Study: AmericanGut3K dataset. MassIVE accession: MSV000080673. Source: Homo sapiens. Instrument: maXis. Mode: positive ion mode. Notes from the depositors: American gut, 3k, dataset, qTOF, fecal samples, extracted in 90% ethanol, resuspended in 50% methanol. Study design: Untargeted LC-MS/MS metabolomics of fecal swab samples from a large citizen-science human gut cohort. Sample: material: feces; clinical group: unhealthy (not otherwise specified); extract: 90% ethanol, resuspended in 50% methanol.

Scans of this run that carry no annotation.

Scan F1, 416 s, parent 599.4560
strong (>30%): 255.2305
medium (5-30%): 256.2333 581.4260 582.4291 599.4556
weak (<5%): 89.0580 133.0843 177.1098 257.2353 375.1998 583.4324

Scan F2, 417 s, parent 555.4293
strong (>30%): 255.2302
medium (5-30%): 256.2344 537.3995 538.4030 555.4291
weak (<5%): 89.0587 133.0837 177.1107 257.2361 331.1732 539.4050

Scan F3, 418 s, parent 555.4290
strong (>30%): 255.2301
medium (5-30%): 256.2338 537.3997 538.4026 555.4283
weak (<5%): 89.0581 133.0837 177.1103 257.2361 539.4030

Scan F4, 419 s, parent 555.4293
strong (>30%): 255.2304
medium (5-30%): 256.2331 537.3998 538.4022 555.4300
weak (<5%): 89.0583 133.0844 177.1090 257.2349 331.1716 539.4076 552.2689 553.2732 553.3347

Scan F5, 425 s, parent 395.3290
strong (>30%): 395.3345
medium (5-30%): 83.0849 125.1333 126.1215 135.0777 135.1152 145.1010 161.0578 175.1034 199.1460 244.1875 251.1814 253.1975 293.2243 311.2327 349.2783 377.3153 378.3229

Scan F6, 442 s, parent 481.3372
strong (>30%): 133.0833 283.2623
medium (5-30%): 89.0584 177.1098 221.1343 239.2350 284.2634 443.3387
weak (<5%): 87.0424 109.1000 111.0698 131.0706 155.0971 171.1363 177.1627 199.1249 285.2682 304.2722

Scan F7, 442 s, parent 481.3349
strong (>30%): 283.2618
medium (5-30%): 89.0583 102.0663 133.0842 177.1091 284.2640 303.2671 443.3461
weak (<5%): 85.1016 109.1020 123.1144 131.0695 175.0973 199.1657 227.1961 239.2365 283.2084 461.3603

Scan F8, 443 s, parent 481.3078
strong (>30%): 283.2605 481.3076
medium (5-30%): 89.0585 133.0826 284.2656 443.3498
weak (<5%): 95.0851 109.0996 111.1137 123.1137 155.0976 177.1107 187.1152 199.1697 283.1864 321.2582 321.2785 444.3563

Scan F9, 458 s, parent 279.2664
strong (>30%): 279.2665
medium (5-30%): 83.9778 121.0996
weak (<5%): 81.0674 83.0482 85.0958 93.0654 95.0478 95.0829 97.1024 105.0435 109.0984 149.1311 237.0128 240.2396 241.8601

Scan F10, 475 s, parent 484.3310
strong (>30%): 311.2942 312.2968
medium (5-30%): 115.1117 133.0852 166.0863 173.1496 188.0990 267.2691 351.1992 421.2395
weak (<5%): 81.0274 89.0554 109.1005 144.0718 145.0844 185.1273 214.1598 378.2195

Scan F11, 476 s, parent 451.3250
strong (>30%): 311.2928
medium (5-30%): 89.0587 111.1126 131.0695 133.0845 177.1107 221.1337 267.2675 312.2957
weak (<5%): 125.1303 131.0892 134.0841 135.1029 144.0771 205.0675 313.2961 362.3420 448.3466

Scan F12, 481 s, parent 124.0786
strong (>30%): 83.0570

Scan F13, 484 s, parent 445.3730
strong (>30%): 165.0898 427.3575 428.3623
medium (5-30%): 109.0999 111.1114 119.0846 125.1282 149.0943 164.0815 166.0916 177.0869 191.1017 203.1051 205.1234 217.1222 231.1395 311.3076 429.3668

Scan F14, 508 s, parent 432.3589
strong (>30%): 164.0813 191.1049 432.3582
medium (5-30%): 98.9823 151.0728 152.0812 165.0850 176.0826 189.0885 192.1092 414.3514 415.3509
weak (<5%): 81.0680 135.0773 163.0763 175.0701 188.0815 190.0938

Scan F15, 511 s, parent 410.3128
strong (>30%): 151.0735 410.3172
medium (5-30%): 95.0850 109.0989 123.1141 161.1347 163.1400 189.0889 191.1075 203.1078 206.1445 229.1196 231.1303 256.1470 340.2444 355.2484 393.3469 408.3574

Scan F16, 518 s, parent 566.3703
strong (>30%): 566.3715
medium (5-30%): 101.0564 105.0691 115.0730 199.1671 211.1644 227.1954 228.1949 281.2951 282.2779 309.3205 310.3062 417.3018 546.4039 550.8073 563.3469 563.4412 564.3936

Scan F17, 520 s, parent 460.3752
strong (>30%): 386.3455 460.3746
medium (5-30%): 81.0673 95.0731 97.1024 111.1170 124.1112 164.1498 178.0582 189.1573 232.1926 236.0559 238.1367 287.2699 328.2570 358.3467 384.3294 387.3456

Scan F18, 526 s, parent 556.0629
strong (>30%): 117.0897 175.1315 215.1439 357.2683
medium (5-30%): 81.0314 118.0993 131.0858 173.1152 181.1174 186.1238 233.1762 234.1792 244.1868 273.1878 277.1953 291.2121 483.3681 553.3694

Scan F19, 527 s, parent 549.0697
strong (>30%): 117.0884 175.1318
medium (5-30%): 96.0894 99.0778 108.0811 135.0972 146.1072 165.0827 176.1330 193.0969 233.1713 269.2400 282.2840 292.2210 371.3669 465.3238 530.4557 547.3903

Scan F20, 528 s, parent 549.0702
strong (>30%): 117.0884 175.1314 233.1723
medium (5-30%): 97.9178 99.0804 115.0736 118.0918 146.1116 155.0664 167.0360 204.1522 291.2191 349.2671 407.3021 512.3966 546.3683 547.2745 547.3661

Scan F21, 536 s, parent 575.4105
strong (>30%): 117.0887 175.1326 186.1207 233.1715 334.2397 352.2528
medium (5-30%): 81.0297 99.0787 124.0054 146.1114 159.1177 221.1589 244.1630 294.1946 353.2551 389.3419 572.4619 575.4094

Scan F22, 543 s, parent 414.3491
strong (>30%): 151.0745 414.3472
medium (5-30%): 150.0637 152.0794 153.0581 164.0825 179.1817 191.1050 205.1206
weak (<5%): 100.0858 105.0485 119.0763 121.0636 161.0971 163.0699 189.0696 259.2389 402.8775

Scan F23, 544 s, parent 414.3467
strong (>30%): 119.0833 151.0748 414.3455
medium (5-30%): 109.0999 121.0982 122.0698 135.0803 145.0985 150.0642 153.0520 170.1062 175.0708 191.1043 205.1198 286.9926 395.3287 395.3698 412.2301

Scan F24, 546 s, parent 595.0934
strong (>30%): 117.0887 175.1307
medium (5-30%): 87.0431 115.0754 157.1027 158.1125 158.1305 186.1198 197.1122 212.9959 233.1727 262.1982 291.2136 310.3135 311.3003 336.2350 429.3284 490.4346

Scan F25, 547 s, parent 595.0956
strong (>30%): 117.0880 175.1310 186.1200 204.1505 310.3090
medium (5-30%): 81.0296 101.0671 124.0784 146.1140 167.0580 214.1395 215.1464 233.1711 313.2734 331.2135 389.2528 429.3287 487.3281

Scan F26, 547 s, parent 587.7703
strong (>30%): 117.0887 146.1111 175.1322 233.1687 334.2400
medium (5-30%): 84.0423 115.0732 204.1531 221.2093 291.2137 299.1374 352.2499 366.2673 418.9238 558.0154 585.5045 585.8952 586.0348

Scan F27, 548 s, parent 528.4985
strong (>30%): 510.4865 511.4903 528.5010
medium (5-30%): 238.2501 239.2590 252.2675 253.2678 256.2603 258.2426 270.2823 272.2554 490.3128 492.4698 512.4913 526.2894
weak (<5%): 97.1012 237.1757 525.4269

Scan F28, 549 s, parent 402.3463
strong (>30%): 136.0512 137.0576 138.0631 177.0890 402.3470
medium (5-30%): 83.0902 109.0997 121.0566 123.0429 139.1763 147.0434 147.0632 161.1302 176.0806 181.1551 184.0867 193.1230 400.2747

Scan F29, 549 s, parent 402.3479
strong (>30%): 137.0575 402.3461
medium (5-30%): 136.0484 138.0647 150.0680 177.0877
weak (<5%): 108.0540 109.0648 109.0991 111.1153 121.0562 125.0770 159.0771 163.0712 169.0784 192.1156 332.2697 400.3048

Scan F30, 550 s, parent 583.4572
strong (>30%): 583.4550
medium (5-30%): 76.0385 79.0624 87.0413 97.1047 108.0873 117.0863 175.1314 207.1686 207.2127 233.1817 282.2741 283.2777 313.2739 369.3693 561.8956 566.5838 581.5533

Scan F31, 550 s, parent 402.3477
strong (>30%): 402.3475
medium (5-30%): 136.0495 137.0578 177.0904
weak (<5%): 85.1004 97.0974 121.0614 138.0646 150.0634 157.1074 163.0725 178.0923 191.1006 192.1153 275.2122 400.2612 400.3208 400.3710

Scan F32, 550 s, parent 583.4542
strong (>30%): 583.4550
medium (5-30%): 233.1730 581.4251
weak (<5%): 83.0863 117.0899 146.1082 161.0963 167.0919 167.1217 215.1458 229.8332 250.2600 278.2236 283.2771 521.4487 558.0188 580.5473 581.2801

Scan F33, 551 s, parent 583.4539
strong (>30%): 583.4552
medium (5-30%): 175.1419
weak (<5%): 115.0670 119.0867 163.1459 205.1626 233.1694 255.2294 257.2542 283.2755 312.3103 342.3256 507.3457 558.0108 573.8469 580.3951 580.5483 581.5292

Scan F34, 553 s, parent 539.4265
strong (>30%): 282.2758 539.4310
medium (5-30%): 79.0532 95.0843 111.0719 160.0800 201.9255 270.2855 281.3051 283.2799 347.3585 417.3481 439.9453 536.1497 536.6125 537.5393
weak (<5%): 318.2938 522.5032

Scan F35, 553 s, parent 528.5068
strong (>30%): 256.2620 510.4867 528.4990
medium (5-30%): 101.0694 111.0775 190.9026 212.2346 226.2423 238.2554 258.2778 272.2541 296.2554 462.4595 492.4782 493.4783 504.3099 511.5003 526.4397

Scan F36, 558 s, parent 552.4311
strong (>30%): 252.2686 270.2749 520.5060 538.5184
medium (5-30%): 107.0834 145.1006 149.1285 198.2268 240.2686 268.2596 288.2894 312.2849 458.3438 502.5034 539.5167 550.4154 550.6234 552.4325

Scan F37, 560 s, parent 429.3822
strong (>30%): 165.0880
medium (5-30%): 149.0928 151.0717 163.1119 165.0493 166.0927 167.0691 175.1111 177.0863 178.0920 179.1026 192.1073 205.1215 219.1393 221.1154 427.3046 427.3562 427.3904

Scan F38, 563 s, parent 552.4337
strong (>30%): 252.2675 270.2773 284.2946 520.5051 538.5208
medium (5-30%): 107.0869 119.0844 130.0728 147.1132 169.0994 226.2508 240.2677 263.1805 266.2828 268.2576 460.3775 550.4117 552.4379

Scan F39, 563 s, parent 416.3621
strong (>30%): 151.0728 191.1069 416.3629
medium (5-30%): 122.0728 123.0828 150.0683 152.0778 161.0619 177.0859 205.1244
weak (<5%): 119.0855 132.0601 149.0939 153.0783 163.0776 192.1055 236.0158 397.3362

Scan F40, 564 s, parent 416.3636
strong (>30%): 151.0741 416.3643
medium (5-30%): 123.0781 150.0673 152.0782 191.1053
weak (<5%): 122.0710 145.0955 163.0734 164.0636 165.0895 177.0898 192.1072 205.1210 219.1369 275.2092 361.0374 371.2514

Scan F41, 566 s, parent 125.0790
strong (>30%): 125.0817
medium (5-30%): 83.0592 107.0561

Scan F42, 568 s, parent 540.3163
strong (>30%): 252.2642 270.2758 282.2800 524.5058 540.3160
medium (5-30%): 204.1131 240.2690 241.0371 271.2905 283.2853 299.3001 481.2851 482.2771 517.2954 521.5273 525.5039 537.5426 538.5153

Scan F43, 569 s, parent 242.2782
strong (>30%): 169.0719 199.2208 200.0630

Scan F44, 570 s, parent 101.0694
strong (>30%): 101.0687
medium (5-30%): 100.0733

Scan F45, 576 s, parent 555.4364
strong (>30%): 555.4341
medium (5-30%): 83.0828 99.0760 124.0841 133.0821 177.1460 184.2079 270.2747 271.2835 272.2659 280.2651 281.2619 300.2865 375.2637 422.8409 536.4995 553.2936 553.6405

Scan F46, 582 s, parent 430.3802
strong (>30%): 165.0886 430.3776
medium (5-30%): 95.0834 137.0930 164.0816 166.0941 175.1086 177.0894 191.1015 205.1208 219.1362
weak (<5%): 83.0828 149.0954 193.1316 203.1033 233.1489 261.1842 359.2991

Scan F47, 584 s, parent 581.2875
strong (>30%): 452.3619
medium (5-30%): 236.1583 264.2597 282.2750 362.1842 453.3637 454.3663 578.5211 579.3498 581.2949
weak (<5%): 90.9658 201.1659 233.1578 249.9341 431.3065 453.7944 470.3680 479.3345

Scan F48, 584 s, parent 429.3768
strong (>30%): 165.0895 429.3713
medium (5-30%): 95.0840 149.0922 163.1114 164.0792 166.0943 205.1188 219.1384 233.1501 427.3003
weak (<5%): 137.0956 152.0770 173.1359 177.0384 177.0865 177.1253 189.1253

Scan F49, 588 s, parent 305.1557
strong (>30%): 305.1534
medium (5-30%): 205.1910 212.2374 303.1391
weak (<5%): 91.0514 191.0171

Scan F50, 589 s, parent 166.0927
strong (>30%): 124.0855 166.0956
medium (5-30%): 84.0425 123.0788 125.0681
weak (<5%): 98.0534 120.0776 125.0866 149.0765

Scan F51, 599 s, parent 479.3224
strong (>30%): 479.3256
medium (5-30%): 98.9827 124.9354 180.1856 242.2734 313.1420 436.3525 477.2929 477.4288
weak (<5%): 167.0708 177.1256 199.1528 296.8969 311.1305 433.2300 455.9543 475.8286 477.4734

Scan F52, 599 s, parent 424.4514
strong (>30%): 424.4538
medium (5-30%): 161.0689 165.0888 296.1817

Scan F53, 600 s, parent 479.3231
strong (>30%): 479.3221
medium (5-30%): 98.9812 124.9355 126.8947 131.0690 168.0361 213.1243 238.2469 271.1959 311.1314 314.0021 397.2123 465.3693 476.9187
weak (<5%): 267.1762 435.3689

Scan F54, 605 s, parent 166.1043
strong (>30%): 124.0845
medium (5-30%): 83.0591 84.0466 123.0759 125.0804 150.0668
weak (<5%): 85.0330 151.0065 151.0766

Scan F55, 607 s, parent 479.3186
strong (>30%): 98.9830 179.1076 244.0806 275.1216 311.1288 312.1441 350.8082 431.3468 477.2988
medium (5-30%): 207.0972

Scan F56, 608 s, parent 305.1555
strong (>30%): 190.0152 305.1567
medium (5-30%): 91.0538 155.9617 168.0348 212.2384 249.1417 257.9974 303.1270

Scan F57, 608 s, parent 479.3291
strong (>30%): 479.3239
medium (5-30%): 148.0114 305.2144 311.1287 343.0213 352.0109 364.8969 434.8861 437.3500 465.4058 477.4193
weak (<5%): 105.0010 108.9950 142.9481 226.9481 261.1362 287.9883 420.2400

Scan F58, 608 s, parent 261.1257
strong (>30%): 90.9751 126.0278 135.1032 204.0797

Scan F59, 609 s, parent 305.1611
strong (>30%): 91.0525 168.0340 169.0113 190.0222 212.2339 276.1463 303.1367
medium (5-30%): 87.9764 155.9621 205.0763 214.2470 257.0826

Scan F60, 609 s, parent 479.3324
strong (>30%): 98.9838 124.9377 311.1438
medium (5-30%): 135.1185 140.1113 165.1642 168.9904 182.8906 184.8825 192.0160 267.1639 309.0220 338.2286 358.1952 359.2152 409.1551 436.8827 441.3291

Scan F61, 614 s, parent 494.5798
strong (>30%): 175.1262 186.0841 208.8847 233.0212 242.2802 381.7760 389.2400 453.3296 453.8180 454.3402 490.8734 492.5521

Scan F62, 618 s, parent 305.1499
strong (>30%): 91.0526 113.0520 151.0062 212.2347 303.1311 303.1849
medium (5-30%): 263.1145 290.7464

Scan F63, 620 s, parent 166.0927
strong (>30%): 124.0844 166.0959
medium (5-30%): 150.0662
weak (<5%): 81.0393 82.0231 84.0423 108.9078 125.0726 125.0880 126.1200 148.0716

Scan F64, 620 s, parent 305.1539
strong (>30%): 305.1552
medium (5-30%): 85.0966 90.9755 91.0520 168.0376 190.0173 212.2379
weak (<5%): 184.8886 219.1690 266.9812 271.1202

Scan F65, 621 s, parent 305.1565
strong (>30%): 305.1563
medium (5-30%): 87.9765 91.0542 151.0154 168.0358 169.0363 212.2384 258.0016 303.1467
weak (<5%): 132.1023 147.0083 289.1273

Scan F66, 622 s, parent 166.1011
strong (>30%): 124.0855
medium (5-30%): 124.1130 148.0829 149.0699
weak (<5%): 82.0652 88.8737 121.0614 125.1056 132.0590 149.0259 158.8377

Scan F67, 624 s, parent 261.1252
strong (>30%): 90.9721 215.0929 219.0837
medium (5-30%): 173.1015 178.1179

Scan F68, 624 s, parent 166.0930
strong (>30%): 124.0850 166.0954
medium (5-30%): 85.0396 125.0756 125.0948 151.1100
weak (<5%): 124.1591 148.0849 149.0810 149.1140

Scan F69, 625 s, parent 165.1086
strong (>30%): 124.0857 165.1111
medium (5-30%): 76.1012 125.0749 148.0847

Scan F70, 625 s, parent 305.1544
strong (>30%): 305.1561
medium (5-30%): 82.0272 91.0508 168.0381 170.0252 212.2336 213.0513 257.9983
weak (<5%): 191.0133 213.2357 221.0241 221.1186 303.1358

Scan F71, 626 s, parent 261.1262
strong (>30%): 261.1296
medium (5-30%): 204.1515
weak (<5%): 178.0683 220.1549 234.0565 245.1578

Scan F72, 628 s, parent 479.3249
strong (>30%): 479.3249
medium (5-30%): 90.9741 156.0854 267.1128 311.1309 324.1551 411.2040 476.2527 477.4400 477.8152

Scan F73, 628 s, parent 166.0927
strong (>30%): 124.0845 166.0957
medium (5-30%): 123.0772 125.0800 148.0931
weak (<5%): 83.0569 109.0735 125.0573 125.0994

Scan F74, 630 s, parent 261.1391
strong (>30%): 85.0998 90.9737 92.9787 106.0644 136.0855 158.9587 176.0775 230.1162 247.1144 259.1899
